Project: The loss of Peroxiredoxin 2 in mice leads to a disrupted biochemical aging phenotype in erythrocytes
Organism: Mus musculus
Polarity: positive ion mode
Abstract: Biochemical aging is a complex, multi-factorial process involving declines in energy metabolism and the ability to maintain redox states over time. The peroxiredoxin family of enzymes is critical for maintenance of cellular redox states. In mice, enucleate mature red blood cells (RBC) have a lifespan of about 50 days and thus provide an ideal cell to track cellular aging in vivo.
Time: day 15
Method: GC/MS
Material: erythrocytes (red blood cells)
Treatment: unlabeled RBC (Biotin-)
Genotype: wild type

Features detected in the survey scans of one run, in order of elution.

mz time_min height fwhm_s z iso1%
133.0 7.49 8.2e4 4 - -
206.0 7.49 6.6e4 2 - -
206.5 7.51 1.6e5 2 - -
170.2 7.51 6.0e4 4 - -
146.5 7.51 1.1e5 4 - -
115.1 7.53 6.2e4 1 - -
96.1 7.56 6.0e4 1 - -
191.2 7.58 7.4e4 3 - -
66.3 7.59 6.4e4 2 - -
206.0 7.61 6.0e4 2 - -
210.2 7.62 6.8e4 1 - -
280.9 7.64 7.7e4 2 - -
192.1 7.64 6.9e4 2 - -
252.4 7.65 1.1e5 1 1 18
146.2 7.66 1.7e5 3 - -
70.1 7.67 8.7e4 1 - -
188.2 7.67 1.0e5 2 - -
115.3 7.67 7.4e4 1 - -
230.3 7.68 1.7e5 1 1 25
72.2 7.68 9.8e4 7 - -
163.1 7.68 1.8e5 2 - -
192.2 7.68 6.0e4 2 - -
76.0 7.69 6.1e4 3 - -
162.7 7.69 8.3e4 1 - -
66.2 7.70 6.6e4 3 - -
206.5 7.70 1.1e5 3 - -
221.1 7.70 7.7e4 2 1 13
282.2 7.71 6.4e4 3 - -
280.9 7.73 1.1e5 2 - -
56.2 7.75 7.2e4 1 - -
213.3 7.75 6.8e4 1 - -
71.1 7.75 2.8e5 1 - -
58.2 7.75 9.0e4 2 - -
283.3 7.76 9.3e4 1 1 16
327.0 7.77 9.1e4 1 1 26
205.4 7.77 7.1e4 2 - -
191.2 7.78 1.1e5 1 - -
192.2 7.78 6.6e4 2 - -
146.4 7.81 1.0e5 4 - -
209.1 7.81 9.9e4 2 - -
149.1 7.81 1.1e5 3 - -
145.6 7.81 8.6e4 3 - -
265.3 7.82 1.0e5 2 - -
206.3 7.82 8.6e4 4 - -
86.1 7.82 6.8e4 2 - -
76.0 7.82 6.7e4 4 - -
130.7 7.82 6.1e4 3 - -
66.1 7.83 6.6e4 2 - -
53.1 7.83 6.0e4 2 - -
78.9 7.83 1.0e5 1 - -
89.6 7.83 7.9e4 2 - -
58.1 7.83 7.2e4 2 - -
148.1 7.83 2.7e5 1 - -
65.1 7.83 2.6e5 1 - -
78.0 7.83 2.3e5 1 - -
104.0 7.83 2.1e5 1 - -
55.2 7.83 1.5e5 1 - -
265.1 7.83 1.3e5 2 - -
56.2 7.83 1.3e5 2 - -
119.2 7.83 1.2e5 2 - -
79.2 7.83 1.2e5 1 - -
88.9 7.83 1.1e5 1 - -
51.1 7.83 9.5e4 2 - -
103.0 7.83 8.9e4 2 - -
70.1 7.83 8.9e4 2 - -
114.7 7.83 8.9e4 1 - -
205.8 7.83 6.9e4 2 - -
192.5 7.83 6.9e4 3 - -
106.1 7.83 6.8e4 1 - -
117.2 7.83 6.8e4 1 - -
309.1 7.83 6.5e4 1 - -
285.1 7.84 2.8e5 1 1 30
168.0 7.84 2.2e5 1 - -
369.2 7.84 2.0e5 1 1 31
72.2 7.84 1.7e5 3 - -
221.1 7.84 1.5e5 1 1 17
267.1 7.84 1.5e5 1 - -
115.2 7.84 1.4e5 1 - -
89.4 7.84 1.3e5 2 - -
189.1 7.84 1.3e5 2 - -
69.1 7.84 1.2e5 4 - -
353.1 7.84 1.0e5 2 - -
279.6 7.84 9.7e4 2 - -
308.2 7.84 8.6e4 2 - -
134.0 7.84 8.4e4 2 - -
131.2 7.84 8.2e4 1 - -
59.1 7.84 8.0e4 1 - -
266.2 7.84 7.2e4 1 - -
211.0 7.84 6.9e4 1 - -
120.2 7.84 6.5e4 2 - -
264.5 7.84 8.5e4 2 - -
193.1 7.84 7.7e4 1 - -
170.2 7.87 2.6e5 1 1 16
233.1 7.88 1.8e5 1 1 20
133.1 7.88 1.4e5 1 - -
189.0 7.88 7.8e4 3 - -
101.2 7.88 7.7e4 1 - -
59.2 7.88 7.1e4 2 - -
72.2 7.89 2.5e5 2 - -
189.3 7.89 1.4e5 1 - -
245.3 7.89 1.4e5 1 - -
190.3 7.89 1.3e5 2 - -
146.0 7.89 1.1e5 3 - -
221.2 7.89 9.1e4 1 - -
265.1 7.89 7.6e4 1 - -
55.1 7.89 7.4e4 1 - -
192.2 7.89 6.4e4 2 - -
66.0 7.89 8.3e4 3 - -
205.9 7.90 7.0e4 4 - -
72.0 7.93 6.0e4 1 - -
77.9 7.95 6.3e4 1 - -
206.3 7.95 1.0e5 1 - -
206.3 7.96 9.5e4 5 - -
95.9 7.96 6.3e4 1 - -
149.0 7.97 7.0e4 2 - -
146.5 7.98 1.3e5 3 - -
148.5 7.99 7.4e4 2 - -
74.9 7.99 1.1e5 1 - -
281.2 8.02 1.1e5 3 - -
209.1 8.06 1.1e5 3 1 26
205.6 8.07 8.6e4 3 - -
145.9 8.07 8.3e4 1 - -
58.1 8.07 8.1e4 1 - -
105.0 8.07 7.2e4 1 - -
177.2 8.07 6.9e4 1 - -
180.1 8.08 1.7e5 1 - -
59.2 8.08 9.3e4 1 - -
131.1 8.08 7.5e4 1 - -
148.9 8.08 7.5e4 2 - -
208.1 8.08 2.3e5 1 - -
103.0 8.08 1.5e5 1 - -
76.1 8.08 1.3e5 2 - -
298.2 8.08 1.2e5 2 1 31
71.4 8.08 9.7e4 1 - -
104.0 8.08 9.7e4 1 - -
78.1 8.08 9.6e4 2 - -
191.2 8.08 9.5e4 2 - -
149.2 8.08 8.5e4 1 - -
117.0 8.08 8.1e4 1 - -
268.2 8.08 8.1e4 1 - -
192.0 8.08 6.8e4 2 - -
118.1 8.08 6.8e4 1 - -
132.1 8.08 6.4e4 1 - -
86.1 8.08 6.0e4 1 - -
91.1 8.09 6.3e4 2 - -
147.9 8.10 8.4e4 1 - -
99.7 8.12 1.9e5 1 - -
230.0 8.12 1.2e5 2 - -
174.1 8.12 8.0e4 1 - -
188.2 8.12 2.7e5 1 1 22
133.1 8.12 2.1e5 1 - -
117.1 8.12 1.7e5 1 - -
216.1 8.12 1.6e5 1 - -
130.1 8.12 1.4e5 1 - -
203.2 8.12 1.4e5 2 - -
149.0 8.12 1.3e5 1 - -
99.2 8.12 1.2e5 2 - -
131.2 8.12 8.8e4 2 - -
215.0 8.12 6.9e4 1 - -
132.1 8.12 6.9e4 2 - -
204.4 8.12 6.8e4 1 - -
115.2 8.12 6.4e4 1 - -
308.3 8.12 6.3e4 1 - -
230.7 8.13 2.6e5 1 - -
59.2 8.13 1.2e5 3 - -
70.1 8.13 9.4e4 2 - -
217.5 8.13 8.8e4 1 - -
145.3 8.13 7.3e4 1 - -
292.2 8.13 7.0e4 1 - -
128.0 8.13 9.8e4 1 - -
69.1 8.13 9.0e4 5 - -
146.3 8.15 1.7e5 2 - -
153.7 8.15 7.7e4 2 - -
154.2 8.15 1.3e5 1 - -
206.5 8.15 1.1e5 2 - -
231.1 8.15 1.1e5 2 - -
58.1 8.15 1.0e5 2 - -
121.5 8.15 9.5e4 1 - -
66.1 8.15 9.2e4 2 - -
229.3 8.15 7.9e4 2 - -
131.1 8.16 9.8e4 1 - -
86.1 8.16 9.3e4 2 - -
57.1 8.16 7.0e4 1 - -
56.1 8.16 6.2e4 2 - -
140.1 8.17 8.3e4 1 - -
96.1 8.19 6.7e4 3 - -
281.0 8.20 6.4e4 2 - -
132.7 8.21 7.5e4 2 - -
171.4 8.22 6.7e4 2 - -
281.2 8.22 9.0e4 4 1 30
314.2 8.22 2.0e5 1 1 32
74.0 8.22 1.7e5 1 - -
171.0 8.23 6.3e4 1 - -
206.0 8.24 7.0e4 4 - -
447.2 8.24 8.2e4 1 1 42
66.4 8.25 6.8e4 3 - -
86.2 8.26 7.8e4 1 - -
146.3 8.26 1.2e5 2 - -
206.4 8.27 6.7e4 2 - -
133.0 8.29 7.9e4 1 - -
